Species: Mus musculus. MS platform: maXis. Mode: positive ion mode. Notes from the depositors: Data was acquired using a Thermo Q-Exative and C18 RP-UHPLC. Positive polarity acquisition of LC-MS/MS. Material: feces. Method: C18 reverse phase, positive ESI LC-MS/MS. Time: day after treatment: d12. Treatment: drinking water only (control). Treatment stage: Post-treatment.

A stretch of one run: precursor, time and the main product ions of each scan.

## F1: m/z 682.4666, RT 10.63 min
+++ [25-100%]: 682.465
+ [0-5%]: 117.093 / 157.102 / 157.122 / 197.118 / 313.197 / 331.211 / 373.243 / 375.237 / 389.250 / 402.260 / 409.269 / 429.281 / 431.277 / 433.278 / 438.285 / 438.797 / 447.293 / 460.300 / 460.802 / 467.315 / 489.324 / 505.339 / 518.346 / 563.374 / 621.423 / 665.447 / 679.458

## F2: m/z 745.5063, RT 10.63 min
+++ [25-100%]: 745.505
++ [5-25%]: 696.802 / 697.144 / 697.474
+ [0-5%]: 117.089 / 157.126 / 175.134 / 233.177 / 352.220 / 361.220 / 395.251 / 405.249 / 417.264 / 419.259 / 424.275 / 438.282 / 439.277 / 446.782 / 453.288 / 460.303 / 468.298 / 482.311 / 497.321 / 526.345 / 561.359 / 621.427 / 697.800 / 737.507

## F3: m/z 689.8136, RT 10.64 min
+++ [25-100%]: 117.092 / 175.132 / 285.171 / 366.234 / 380.247 / 389.254 / 395.252 / 402.263 / 409.767 / 419.262 / 424.272 / 424.773 / 431.783 / 438.287 / 447.294 / 453.295 / 453.797 / 467.308 / 477.300 / 482.317 / 489.327 / 496.326 / 497.332 / 511.334 / 540.361 / 593.380 / 648.113 / 679.459

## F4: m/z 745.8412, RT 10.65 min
+++ [25-100%]: 745.841
+ [0-5%]: 117.092 / 175.133 / 197.114 / 313.197 / 323.196 / 380.244 / 389.251 / 391.226 / 402.269 / 410.261 / 419.259 / 438.290 / 447.293 / 497.323 / 497.824 / 504.833 / 533.348 / 555.865 / 584.386 / 607.406 / 621.415 / 667.451 / 679.468 / 696.806 / 697.147 / 697.476 / 697.824

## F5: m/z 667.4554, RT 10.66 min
+++ [25-100%]: 667.456
++ [5-25%]: 447.291 / 467.308 / 621.422
+ [0-5%]: 115.075 / 117.092 / 157.127 / 175.134 / 291.225 / 331.213 / 380.250 / 389.249 / 409.265 / 409.766 / 438.291 / 445.288 / 496.331 / 496.834 / 503.321 / 505.336 / 525.354 / 553.362 / 563.372 / 564.388 / 583.393 / 619.411 / 648.434 / 648.777

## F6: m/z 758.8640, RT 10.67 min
+++ [25-100%]: 99.081 / 117.093 / 186.124 / 313.204 / 380.245 / 389.256 / 403.252 / 432.269 / 432.768 / 438.289 / 447.292 / 461.295 / 467.305 / 490.316 / 519.335 / 548.853 / 554.376 / 563.378 / 577.365 / 621.424 / 635.423 / 665.443 / 682.136 / 682.456 / 737.499 / 755.172 / 755.502 / 755.838

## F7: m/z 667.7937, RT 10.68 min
+++ [25-100%]: 667.793
++ [5-25%]: 389.255
+ [0-5%]: 108.085 / 115.078 / 117.092 / 175.132 / 233.178 / 351.230 / 375.240 / 380.249 / 409.269 / 409.772 / 429.283 / 438.288 / 438.794 / 447.296 / 467.310 / 467.813 / 496.333 / 496.836 / 503.321 / 505.338 / 506.340 / 525.357 / 563.379 / 621.424 / 622.433 / 648.102

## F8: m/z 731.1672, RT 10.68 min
+++ [25-100%]: 731.168
+ [0-5%]: 87.044 / 99.083 / 115.074 / 117.092 / 388.250 / 389.250 / 409.268 / 417.263 / 419.267 / 424.273 / 446.283 / 460.297 / 475.305 / 477.302 / 482.317 / 482.827 / 504.840 / 505.339 / 583.402 / 621.420 / 634.100 / 679.468 / 682.129 / 682.469 / 682.801 / 683.140 / 683.467

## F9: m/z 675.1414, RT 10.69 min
+++ [25-100%]: 117.091 / 157.122 / 175.134 / 233.176 / 313.201 / 373.239 / 375.238 / 389.254 / 402.261 / 402.765 / 409.267 / 431.282 / 431.780 / 433.283 / 438.293 / 447.295 / 460.304 / 460.803 / 489.322 / 489.820 / 496.333 / 505.338 / 518.851 / 525.352 / 547.867 / 563.379 / 607.403 / 621.426

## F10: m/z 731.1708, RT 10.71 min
+++ [25-100%]: 731.171
++ [5-25%]: 682.471
+ [0-5%]: 133.087 / 157.126 / 175.134 / 186.128 / 359.225 / 402.260 / 405.256 / 409.272 / 417.267 / 424.275 / 424.769 / 438.295 / 446.292 / 447.298 / 460.303 / 467.311 / 482.314 / 489.324 / 496.332 / 504.331 / 533.347 / 563.378 / 682.135 / 682.803 / 683.133 / 696.476

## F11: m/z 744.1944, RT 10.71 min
+++ [25-100%]: 117.093 / 157.104 / 175.136 / 215.146 / 371.251 / 380.246 / 391.235 / 409.264 / 410.260 / 410.759 / 429.289 / 433.286 / 447.299 / 467.316 / 468.305 / 468.810 / 497.320 / 505.342 / 526.349 / 526.853 / 555.371 / 555.870 / 563.379 / 621.429 / 697.483 / 737.504 / 740.496 / 740.840

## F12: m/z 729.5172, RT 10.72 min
+++ [25-100%]: 117.091 / 313.201 / 331.207 / 388.246 / 389.256 / 409.268 / 417.266 / 446.289 / 447.298 / 453.298 / 463.296 / 467.312 / 475.312 / 475.813 / 489.323 / 504.329 / 505.342 / 549.357 / 563.382 / 579.378 / 591.399 / 621.430 / 679.469 / 682.132 / 682.469 / 682.805 / 683.139 / 726.499

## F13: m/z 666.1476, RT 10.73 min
+++ [25-100%]: 117.093 / 175.137 / 186.125 / 197.116 / 233.180 / 313.202 / 331.215 / 351.228 / 371.247 / 380.254 / 389.257 / 409.274 / 409.770 / 429.288 / 438.293 / 438.795 / 447.299 / 448.305 / 466.304 / 467.318 / 467.816 / 496.335 / 505.340 / 554.379 / 563.388 / 564.388 / 621.429 / 622.435

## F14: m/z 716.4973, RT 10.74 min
+++ [25-100%]: 716.498
++ [5-25%]: 667.469 / 667.799 / 668.136
+ [0-5%]: 103.078 / 117.093 / 137.106 / 157.104 / 157.128 / 175.134 / 313.206 / 351.228 / 395.252 / 409.273 / 409.769 / 419.270 / 424.275 / 438.296 / 447.304 / 482.824 / 496.843 / 535.346 / 540.353 / 598.411 / 651.442 / 656.962 / 668.477 / 709.480

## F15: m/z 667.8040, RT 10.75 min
+++ [25-100%]: 667.804
+ [0-5%]: 117.093 / 175.138 / 186.129 / 313.206 / 331.217 / 351.233 / 371.247 / 380.255 / 389.259 / 409.276 / 409.778 / 438.295 / 438.798 / 447.303 / 448.304 / 467.319 / 467.822 / 496.341 / 496.840 / 503.330 / 505.344 / 506.350 / 525.362 / 554.384 / 563.386 / 621.430 / 622.438

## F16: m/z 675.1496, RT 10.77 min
+++ [25-100%]: 117.094 / 157.107 / 175.140 / 315.213 / 322.209 / 342.232 / 344.223 / 373.250 / 380.254 / 389.260 / 401.258 / 402.267 / 402.769 / 409.279 / 431.292 / 433.283 / 438.289 / 460.310 / 489.330 / 491.326 / 496.335 / 505.348 / 518.344 / 525.373 / 549.372 / 622.437 / 671.693 / 672.794

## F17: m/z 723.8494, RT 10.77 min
+++ [25-100%]: 117.095 / 197.117 / 375.252 / 405.256 / 409.274 / 417.281 / 463.289 / 467.318 / 504.839 / 521.348 / 525.363 / 533.357 / 621.434 / 667.466 / 667.801 / 668.137 / 668.472 / 682.141 / 682.814
++ [5-25%]: 191.131 / 249.175 / 359.228 / 388.251 / 475.318 / 475.818 / 496.342 / 504.333 / 641.948

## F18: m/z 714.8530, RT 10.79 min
+++ [25-100%]: 117.095 / 389.259 / 395.257 / 419.270 / 424.282 / 424.782 / 438.300 / 438.805 / 447.304 / 453.304 / 467.320 / 482.325 / 496.344 / 505.349 / 511.349 / 540.362 / 593.402 / 621.436 / 651.442 / 667.472 / 667.805 / 668.140 / 668.473 / 679.481 / 709.484
++ [5-25%]: 371.249 / 380.252 / 680.479

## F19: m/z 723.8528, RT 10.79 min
+++ [25-100%]: 417.277 / 446.299 / 475.313 / 621.429 / 667.470 / 667.804 / 668.141 / 668.478
++ [5-25%]: 117.095 / 175.139 / 191.133 / 233.179 / 313.207 / 331.214 / 347.216 / 380.253 / 409.276 / 417.775 / 438.795 / 447.306 / 463.297 / 496.840 / 505.345 / 524.350 / 525.855 / 561.400 / 579.387 / 721.849

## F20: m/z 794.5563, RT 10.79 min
+++ [25-100%]: 794.555
++ [5-25%]: 351.235 / 367.236 / 397.248 / 525.357 / 549.380 / 571.391 / 667.817 / 668.144 / 716.165 / 716.499 / 716.855 / 745.541 / 746.179 / 746.528
+ [0-5%]: 99.088 / 197.115 / 305.161 / 409.271 / 409.787 / 483.323 / 512.338 / 584.399 / 599.890 / 687.484 / 717.172 / 737.515 / 753.530

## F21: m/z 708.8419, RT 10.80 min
+++ [25-100%]: 157.106 / 172.115 / 233.183 / 308.186 / 351.229 / 380.247 / 409.279 / 419.270 / 424.282 / 424.782 / 431.290 / 438.296 / 447.303 / 453.302 / 460.811 / 467.320 / 482.323 / 487.337 / 496.840 / 505.345 / 511.346 / 511.853 / 525.865 / 563.397 / 621.437 / 667.461 / 667.804 / 683.156

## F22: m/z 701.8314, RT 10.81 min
+++ [25-100%]: 701.830
++ [5-25%]: 99.081 / 108.088 / 157.126 / 175.137 / 402.276
+ [0-5%]: 115.077 / 157.106 / 233.181 / 331.219 / 375.244 / 380.256 / 389.261 / 409.272 / 433.290 / 447.299 / 460.310 / 467.316 / 489.330 / 489.835 / 491.334 / 496.345 / 496.841 / 563.391 / 619.415 / 682.480 / 682.702 / 691.500

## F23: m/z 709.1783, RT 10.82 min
+++ [25-100%]: 115.079 / 117.094 / 313.211 / 366.245 / 366.742 / 389.263 / 395.262 / 419.271 / 431.290 / 447.308 / 453.306 / 453.813 / 482.328 / 511.355 / 563.393 / 667.468 / 667.802 / 679.480
++ [5-25%]: 147.104 / 342.232 / 357.237 / 380.260 / 409.278 / 424.283 / 540.362 / 554.379 / 582.396 / 668.142

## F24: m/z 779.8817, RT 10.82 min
+++ [25-100%]: 779.883
++ [5-25%]: 117.096 / 701.827 / 716.165 / 716.503 / 731.181 / 731.523
+ [0-5%]: 371.245 / 389.272 / 392.245 / 403.254 / 438.310 / 467.311 / 475.315 / 505.344 / 511.351 / 518.351 / 519.343 / 526.366 / 575.395 / 621.445 / 667.812 / 679.474 / 709.498 / 716.842 / 725.501 / 730.851 / 731.845

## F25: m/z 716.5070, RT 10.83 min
+++ [25-100%]: 716.507
+ [0-5%]: 186.129 / 351.233 / 361.230 / 366.237 / 389.261 / 395.263 / 402.267 / 409.278 / 409.778 / 419.273 / 424.283 / 431.292 / 438.302 / 438.801 / 447.304 / 453.306 / 453.808 / 467.320 / 482.329 / 505.352 / 540.373 / 563.395 / 621.436 / 665.461 / 667.800 / 668.142 / 679.479

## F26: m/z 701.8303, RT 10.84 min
+++ [25-100%]: 701.832
+ [0-5%]: 108.087 / 117.093 / 315.210 / 344.227 / 373.245 / 375.245 / 380.259 / 389.268 / 402.268 / 409.273 / 409.783 / 433.292 / 447.306 / 460.311 / 460.820 / 467.320 / 489.329 / 491.331 / 505.348 / 518.362 / 525.359 / 547.379 / 547.879 / 563.393 / 607.418 / 621.430 / 679.473

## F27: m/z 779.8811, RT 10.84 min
+++ [25-100%]: 779.881
++ [5-25%]: 380.253 / 716.167
+ [0-5%]: 117.091 / 151.091 / 175.139 / 345.219 / 389.263 / 394.243 / 424.284 / 438.302 / 461.307 / 466.317 / 467.825 / 475.320 / 490.315 / 519.352 / 548.364 / 555.876 / 576.382 / 577.392 / 667.465 / 667.803 / 701.824 / 716.839 / 731.190 / 735.846 / 738.529

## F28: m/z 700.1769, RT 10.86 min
+++ [25-100%]: 99.083 / 115.077 / 117.093 / 175.136 / 313.210 / 344.228 / 373.745 / 380.265 / 389.259 / 402.270 / 409.282 / 431.291 / 431.789 / 433.288 / 438.301 / 447.304 / 460.312 / 460.815 / 489.332 / 491.331 / 496.340 / 505.347 / 518.352 / 525.362 / 547.376 / 607.418 / 697.224 / 697.484

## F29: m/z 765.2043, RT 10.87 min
+++ [25-100%]: 765.205
++ [5-25%]: 424.280 / 716.169 / 716.515 / 716.843
+ [0-5%]: 89.061 / 99.083 / 157.125 / 177.117 / 248.176 / 389.258 / 395.769 / 424.789 / 433.285 / 438.305 / 439.293 / 445.286 / 449.286 / 459.303 / 476.329 / 482.828 / 526.351 / 547.369 / 627.423 / 701.835 / 717.162 / 717.503 / 717.833

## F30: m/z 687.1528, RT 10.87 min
+++ [25-100%]: 687.153
++ [5-25%]: 115.077 / 438.299 / 667.468 / 667.810
+ [0-5%]: 108.089 / 117.097 / 137.111 / 186.130 / 331.217 / 342.221 / 351.224 / 380.254 / 389.263 / 390.264 / 438.796 / 447.306 / 496.344 / 496.856 / 505.351 / 525.361 / 554.378 / 621.443 / 668.147 / 668.465 / 679.479 / 680.485 / 685.473

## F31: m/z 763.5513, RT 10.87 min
+++ [25-100%]: 380.252 / 716.174 / 716.505 / 716.843
++ [5-25%]: 87.046 / 115.080 / 117.094 / 157.108 / 389.263 / 410.266 / 424.287 / 433.293 / 447.301 / 460.305 / 467.322 / 468.310 / 468.815 / 489.323 / 503.331 / 504.342 / 518.848 / 533.361 / 562.380 / 681.455 / 717.172 / 717.517 / 760.529 / 760.873

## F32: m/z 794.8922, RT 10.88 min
+++ [25-100%]: 794.893
++ [5-25%]: 133.094 / 144.080 / 202.120 / 363.210 / 372.820 / 374.226 / 381.258 / 432.278 / 466.303 / 496.351 / 512.339 / 599.396 / 622.440 / 679.474 / 686.526 / 701.492 / 702.160 / 702.501 / 716.508 / 716.832 / 717.183 / 737.519 / 750.199 / 750.528 / 750.868 / 751.201 / 765.214

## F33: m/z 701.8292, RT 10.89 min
+++ [25-100%]: 701.830
+ [0-5%]: 117.094 / 313.207 / 331.214 / 351.234 / 375.248 / 380.251 / 389.264 / 402.270 / 402.771 / 409.275 / 431.293 / 433.290 / 438.299 / 447.303 / 460.312 / 460.814 / 467.319 / 489.330 / 491.331 / 505.347 / 517.354 / 547.375 / 563.390 / 607.418 / 621.435 / 665.462 / 679.477

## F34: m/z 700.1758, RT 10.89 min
+++ [25-100%]: 117.094 / 186.128 / 351.231 / 373.247 / 375.244 / 380.254 / 389.260 / 402.269 / 409.274 / 429.292 / 431.290 / 433.288 / 438.299 / 447.305 / 460.314 / 489.332 / 491.333 / 496.344 / 496.843 / 505.347 / 547.374 / 554.391 / 563.391 / 607.418 / 621.433 / 665.461 / 679.475 / 696.970

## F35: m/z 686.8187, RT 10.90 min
+++ [25-100%]: 686.819
++ [5-25%]: 117.094 / 389.262 / 409.280 / 438.796 / 447.305
+ [0-5%]: 157.128 / 175.136 / 233.181 / 313.206 / 342.226 / 380.256 / 380.755 / 409.781 / 429.299 / 438.299 / 467.319 / 467.818 / 496.350 / 505.351 / 554.386 / 563.392 / 583.407 / 621.443 / 622.439 / 667.470 / 667.811 / 679.479

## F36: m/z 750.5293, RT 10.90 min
+++ [25-100%]: 750.529
++ [5-25%]: 447.307 / 496.844 / 504.335 / 701.823 / 702.162
+ [0-5%]: 87.044 / 115.077 / 186.129 / 347.216 / 373.250 / 388.253 / 402.271 / 424.282 / 433.293 / 438.294 / 445.287 / 446.295 / 448.303 / 475.313 / 489.324 / 525.860 / 637.414 / 679.480 / 701.497 / 702.506 / 731.174 / 737.515

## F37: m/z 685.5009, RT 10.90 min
+++ [25-100%]: 175.136 / 186.128 / 233.180 / 313.207 / 342.227 / 351.234 / 380.257 / 380.755 / 389.262 / 409.278 / 409.777 / 438.302 / 447.306 / 467.320 / 467.821 / 487.336 / 496.341 / 496.843 / 505.350 / 506.357 / 525.366 / 563.392 / 564.391 / 621.433 / 679.481 / 682.144 / 682.476 / 683.141

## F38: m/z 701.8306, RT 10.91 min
+++ [25-100%]: 701.830
+ [0-5%]: 117.094 / 186.129 / 322.209 / 344.228 / 373.249 / 375.247 / 380.257 / 389.261 / 402.269 / 409.276 / 409.777 / 431.290 / 433.289 / 438.302 / 438.802 / 447.304 / 448.311 / 460.314 / 460.813 / 467.320 / 467.824 / 489.329 / 496.342 / 518.358 / 563.393 / 607.417 / 621.433

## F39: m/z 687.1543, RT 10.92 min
+++ [25-100%]: 687.155
+ [0-5%]: 115.077 / 117.094 / 186.129 / 313.206 / 351.234 / 371.249 / 380.257 / 389.261 / 409.277 / 429.296 / 438.297 / 438.797 / 439.299 / 447.304 / 467.320 / 496.345 / 496.841 / 497.346 / 505.344 / 525.373 / 554.388 / 563.389 / 564.393 / 583.410 / 621.434 / 679.477 / 685.470

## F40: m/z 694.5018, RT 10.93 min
+++ [25-100%]: 115.078 / 117.096 / 175.136 / 313.208 / 331.218 / 373.244 / 389.261 / 402.269 / 409.272 / 409.781 / 430.278 / 431.288 / 431.793 / 433.291 / 438.298 / 447.309 / 460.312 / 460.818 / 489.330 / 491.338 / 496.347 / 505.348 / 506.347 / 518.354 / 549.372 / 563.390 / 607.420 / 692.473

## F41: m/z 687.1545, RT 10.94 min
+++ [25-100%]: 687.155
+ [0-5%]: 117.093 / 175.138 / 233.182 / 313.209 / 331.216 / 351.234 / 371.250 / 380.255 / 389.262 / 409.279 / 409.783 / 438.299 / 438.799 / 447.305 / 467.318 / 468.319 / 496.342 / 496.848 / 505.350 / 506.349 / 525.366 / 554.386 / 563.396 / 621.435 / 622.440 / 679.478 / 685.464

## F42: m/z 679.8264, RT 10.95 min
+++ [25-100%]: 117.096 / 175.137 / 312.202 / 351.233 / 380.257 / 380.753 / 389.261 / 409.277 / 409.778 / 429.293 / 438.300 / 438.798 / 447.306 / 467.321 / 496.341 / 496.850 / 505.346 / 506.358 / 525.364 / 554.385
++ [5-25%]: 186.129 / 233.182 / 313.208 / 408.263 / 410.280 / 448.306 / 467.825 / 554.884

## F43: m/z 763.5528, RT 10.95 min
+++ [25-100%]: 87.044 / 117.094 / 206.144 / 235.160 / 313.203 / 333.193 / 380.255 / 381.743 / 389.262 / 391.239 / 438.298 / 438.799 / 447.306 / 449.285 / 496.343 / 497.329 / 554.879 / 563.383 / 583.396 / 613.423 / 686.807 / 687.169 / 687.487 / 716.503 / 716.837 / 739.513 / 759.868 / 760.189

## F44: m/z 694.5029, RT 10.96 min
+++ [25-100%]: 108.090 / 117.093 / 175.137 / 344.221 / 371.247 / 373.246 / 374.249 / 375.245 / 380.255 / 389.259 / 393.269 / 409.280 / 410.272 / 431.292 / 431.791 / 438.306 / 447.302 / 460.310 / 460.818 / 467.322 / 467.821 / 487.338 / 489.334 / 491.326 / 496.341 / 505.349 / 518.358 / 576.891

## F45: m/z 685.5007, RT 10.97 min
+++ [25-100%]: 117.094 / 157.126 / 175.138 / 186.128 / 313.207 / 331.217 / 371.247 / 380.254 / 389.261 / 409.275 / 409.779 / 438.298 / 438.798 / 447.304 / 467.320 / 496.343 / 496.841 / 505.348 / 506.350 / 525.361 / 554.379 / 561.381 / 563.392 / 621.435 / 622.436 / 679.481 / 680.487
++ [5-25%]: 439.300

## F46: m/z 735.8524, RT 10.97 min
+++ [25-100%]: 735.852
++ [5-25%]: 447.303 / 482.326 / 686.816 / 687.150 / 687.487 / 687.821
+ [0-5%]: 157.126 / 175.136 / 186.127 / 201.134 / 322.211 / 366.233 / 409.278 / 438.301 / 438.798 / 453.809 / 467.319 / 467.822 / 477.313 / 505.351 / 525.358 / 554.884 / 569.391 / 621.433 / 679.471 / 688.146 / 716.161

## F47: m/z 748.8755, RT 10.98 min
+++ [25-100%]: 351.234 / 375.250 / 389.261 / 395.266 / 409.271 / 417.270 / 438.309 / 446.298 / 446.802 / 447.308 / 475.317 / 504.340 / 554.383 / 562.382 / 591.404 / 620.925 / 679.466 / 680.485 / 701.490 / 701.830 / 702.165 / 702.495 / 737.522
++ [5-25%]: 186.126 / 191.132 / 233.181 / 489.331 / 533.364

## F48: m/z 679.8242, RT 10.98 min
+++ [25-100%]: 115.077 / 117.093 / 175.139 / 186.128 / 233.180 / 313.208 / 342.220 / 351.234 / 380.255 / 389.262 / 408.269 / 409.279 / 409.779 / 438.297 / 438.801 / 447.301 / 448.305 / 467.319 / 467.823 / 496.341 / 496.843 / 497.342 / 505.352 / 525.363 / 525.871 / 545.377 / 563.394 / 621.432

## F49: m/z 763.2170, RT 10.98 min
+++ [25-100%]: 175.135 / 244.167 / 352.217 / 380.252 / 381.241 / 438.298 / 449.283 / 504.841 / 526.347 / 680.478 / 686.821 / 687.152 / 687.496 / 687.817 / 695.465 / 759.526
++ [5-25%]: 177.120 / 381.746 / 389.257 / 410.272 / 447.306 / 467.818 / 468.314 / 468.829 / 525.368 / 679.462 / 701.515 / 731.174

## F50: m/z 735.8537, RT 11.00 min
+++ [25-100%]: 735.854
++ [5-25%]: 395.262 / 686.817 / 687.148 / 687.488
+ [0-5%]: 99.085 / 115.078 / 117.094 / 366.236 / 409.281 / 424.786 / 438.300 / 438.803 / 447.300 / 453.301 / 467.326 / 496.344 / 496.841 / 505.351 / 511.347 / 540.369 / 569.393 / 621.432 / 622.439 / 679.472 / 687.825 / 688.149 / 723.512

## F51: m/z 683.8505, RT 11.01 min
+++ [25-100%]: 117.094 / 175.137 / 313.209 / 331.217 / 351.234 / 371.250 / 380.257 / 389.260 / 409.277 / 438.301 / 438.804 / 447.306 / 467.323 / 467.821 / 496.343 / 496.845 / 505.347 / 525.364 / 525.867 / 554.386 / 563.393 / 621.436 / 622.438 / 679.476
++ [5-25%]: 215.151 / 429.293 / 506.351 / 554.885
